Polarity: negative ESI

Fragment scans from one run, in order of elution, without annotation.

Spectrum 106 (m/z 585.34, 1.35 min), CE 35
235.11|9,
349.21|6,
367.07|100,
368.16|18,
409.15|24,
410.21|5,
421.06|6,
516.59|4

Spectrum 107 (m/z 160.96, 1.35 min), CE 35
73.03|4,
78.97|4,
86.85|5,
91.04|4,
99.09|4,
100.77|3,
101.84|4,
112.89|3,
115.76|8,
116.99|17,
118.25|3,
125.06|33,
125.81|3,
129.96|5,
130.98|16,
132.05|2,
132.81|9,
134.19|4,
141.02|4,
142.82|6,
144.03|2,
160.95|100

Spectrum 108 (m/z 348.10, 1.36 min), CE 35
207.01|98,
208.06|14,
290.84|48,
291.91|5,
292.93|12,
303.92|100,
305.03|20

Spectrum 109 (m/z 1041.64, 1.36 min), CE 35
545.12|5,
631.14|100,
798.37|4,
857.22|64,
979.27|5,
980.19|5,
1007.60|4,
1021.52|5

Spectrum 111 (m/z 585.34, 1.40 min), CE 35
235.19|10,
367.19|100,
368.25|20,
409.25|32,
410.20|11,
421.03|6,
538.52|4,
539.70|5

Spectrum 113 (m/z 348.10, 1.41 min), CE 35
206.97|94,
208.09|12,
290.86|51,
291.86|6,
292.89|12,
304.04|100,
305.01|20

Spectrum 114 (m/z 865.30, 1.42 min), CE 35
465.11|17,
507.00|50,
524.81|29,
607.93|7,
608.87|8,
625.81|8,
629.59|8,
644.38|4,
668.11|100,
669.06|24,
710.03|92,
711.07|29,
712.88|4,
720.65|5,
751.12|5,
774.52|6,
777.70|4,
785.33|5,
795.53|8,
806.04|8,
817.62|14,
818.57|20,
819.19|30,
819.84|7,
820.53|5,
846.60|11,
865.40|5

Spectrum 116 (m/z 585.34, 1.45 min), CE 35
235.20|11,
349.16|6,
367.21|100,
368.27|13,
409.18|17,
410.26|6,
421.14|4,
537.68|5

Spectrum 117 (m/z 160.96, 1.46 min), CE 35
58.70|3,
70.93|3,
84.92|9,
92.86|5,
113.23|8,
116.05|5,
117.01|20,
124.96|55,
125.72|6,
130.94|20,
131.80|3,
142.22|14,
142.95|5,
160.95|100

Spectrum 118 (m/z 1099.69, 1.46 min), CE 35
650.24|7,
710.01|17,
732.85|11,
736.12|12,
738.78|15,
767.99|26,
857.22|28,
890.83|14,
903.20|12,
920.31|7,
984.57|10,
985.33|11,
989.58|10,
1012.42|25,
1028.34|27,
1031.14|12,
1035.56|12,
1041.35|100,
1050.65|26,
1052.03|27,
1052.80|33,
1076.04|35,
1077.23|26,
1079.47|21,
1081.43|54,
1082.13|7,
1082.99|8,
1088.41|21

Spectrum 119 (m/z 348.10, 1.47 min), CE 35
207.00|94,
208.04|14,
290.83|48,
291.79|6,
292.89|10,
304.02|100,
305.00|23

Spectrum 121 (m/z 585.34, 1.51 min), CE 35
235.05|9,
286.75|4,
367.12|100,
368.24|20,
409.22|21,
410.26|5,
537.81|5,
538.51|6,
539.79|6,
565.66|4

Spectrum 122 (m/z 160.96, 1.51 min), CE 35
70.88|3,
73.02|7,
96.89|12,
115.86|11,
116.87|17,
124.95|49,
125.83|3,
129.45|8,
131.32|3,
132.05|4,
134.97|4,
141.93|2,
146.22|4,
160.97|100

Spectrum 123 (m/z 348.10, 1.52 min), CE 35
206.94|100,
207.95|16,
290.82|54,
291.83|6,
292.79|8,
303.97|94,
304.95|21

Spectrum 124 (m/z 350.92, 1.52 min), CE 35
206.98|5,
208.95|12,
282.75|4,
290.96|19,
292.00|16,
292.88|100,
293.88|9,
294.99|9,
303.97|8,
305.17|8,
306.01|21,
306.96|10

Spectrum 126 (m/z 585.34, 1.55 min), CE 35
217.08|5,
235.04|8,
349.24|8,
367.11|100,
368.13|20,
409.05|23,
410.00|5,
421.02|8,
537.94|5,
538.76|6,
539.77|9

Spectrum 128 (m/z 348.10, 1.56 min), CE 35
206.99|90,
208.03|12,
290.83|49,
292.92|9,
303.99|100,
305.00|21

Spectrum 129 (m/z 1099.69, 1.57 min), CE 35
668.21|5,
829.57|23,
857.54|36,
879.15|14,
946.44|8,
983.23|14,
993.82|7,
1001.50|12,
1005.12|9,
1008.58|7,
1009.62|10,
1021.55|5,
1028.49|5,
1030.49|5,
1041.33|100,
1051.34|36,
1052.14|23,
1054.58|10,
1055.42|5,
1066.85|11,
1080.85|39,
1081.69|35

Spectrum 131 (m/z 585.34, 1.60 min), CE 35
235.14|10,
349.16|5,
367.12|100,
368.25|19,
409.21|18,
410.19|8,
515.92|5,
537.61|8,
538.76|9,
539.83|6,
540.74|6

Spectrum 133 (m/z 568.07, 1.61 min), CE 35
207.01|12,
218.81|6,
303.98|21,
347.94|100,
430.68|5,
432.68|7,
498.75|9,
499.78|6,
500.72|29,
508.91|7,
510.46|8,
520.88|17,
521.83|21,
522.72|13,
524.79|5,
550.65|4

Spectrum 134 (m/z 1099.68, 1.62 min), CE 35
596.55|5,
605.38|10,
779.78|7,
857.17|22,
879.67|17,
943.31|6,
945.34|8,
955.05|8,
960.93|13,
990.87|8,
1006.30|6,
1007.44|6,
1032.20|22,
1041.20|100,
1051.16|18,
1051.91|6,
1053.07|28,
1053.99|16,
1055.99|11,
1056.97|4,
1063.15|19,
1079.34|13,
1081.40|25

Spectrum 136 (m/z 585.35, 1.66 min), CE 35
235.03|11,
367.21|100,
368.17|11,
409.15|22,
410.23|5,
422.10|5,
537.77|4,
538.94|7,
539.84|11,
540.62|4

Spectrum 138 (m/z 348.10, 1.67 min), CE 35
206.92|94,
208.01|13,
290.90|45,
291.91|5,
292.94|7,
303.96|100,
305.10|20

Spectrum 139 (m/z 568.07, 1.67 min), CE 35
206.99|28,
303.53|6,
304.15|15,
347.93|100,
491.90|7,
498.80|8,
499.92|22,
500.61|20,
508.74|9,
511.02|8,
520.09|13,
520.76|19,
521.77|27,
522.50|26,
523.61|11,
524.64|18,
549.51|5,
551.05|6

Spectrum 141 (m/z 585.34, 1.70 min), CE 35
215.22|5,
235.19|10,
236.21|4,
349.04|8,
367.22|100,
368.24|20,
409.24|27,
421.08|5,
515.69|5,
516.79|5,
526.68|5,
537.91|8,
538.74|9,
539.81|15,
540.68|5,
541.71|4

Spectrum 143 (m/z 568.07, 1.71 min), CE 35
207.03|15,
304.16|17,
322.92|6,
324.89|9,
347.20|14,
347.92|100,
348.82|5,
408.62|8,
431.75|6,
432.98|9,
464.83|5,
469.14|4,
497.89|5,
498.71|21,
499.71|10,
500.58|21,
502.80|7,
520.23|13,
521.59|32,
522.89|21,
524.61|4,
548.64|4,
550.76|16

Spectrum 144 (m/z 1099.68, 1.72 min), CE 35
452.17|8,
631.15|5,
801.17|13,
803.32|7,
857.63|18,
861.30|21,
878.23|7,
950.70|9,
965.10|17,
976.43|4,
985.21|8,
990.66|7,
1003.19|7,
1009.45|5,
1031.66|5,
1041.23|100,
1051.41|22,
1052.86|65,
1053.87|8,
1075.93|13,
1081.49|80

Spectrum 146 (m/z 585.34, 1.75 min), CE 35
235.15|13,
349.19|8,
367.10|100,
368.22|15,
409.10|17,
410.01|5,
537.78|6,
538.64|7

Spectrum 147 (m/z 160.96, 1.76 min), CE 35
72.63|5,
88.85|7,
98.24|3,
101.27|5,
113.16|5,
114.80|6,
116.02|10,
117.05|9,
124.92|34,
126.99|6,
131.15|15,
133.00|3,
133.83|5,
141.97|3,
160.97|100

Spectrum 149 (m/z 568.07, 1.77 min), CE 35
207.02|18,
304.21|16,
322.88|6,
347.94|100,
414.53|4,
432.29|8,
476.79|5,
498.79|15,
499.83|6,
500.73|18,
508.61|14,
509.73|6,
520.05|8,
520.88|14,
521.75|15,
522.72|16,
523.59|6,
539.20|4,
548.93|12
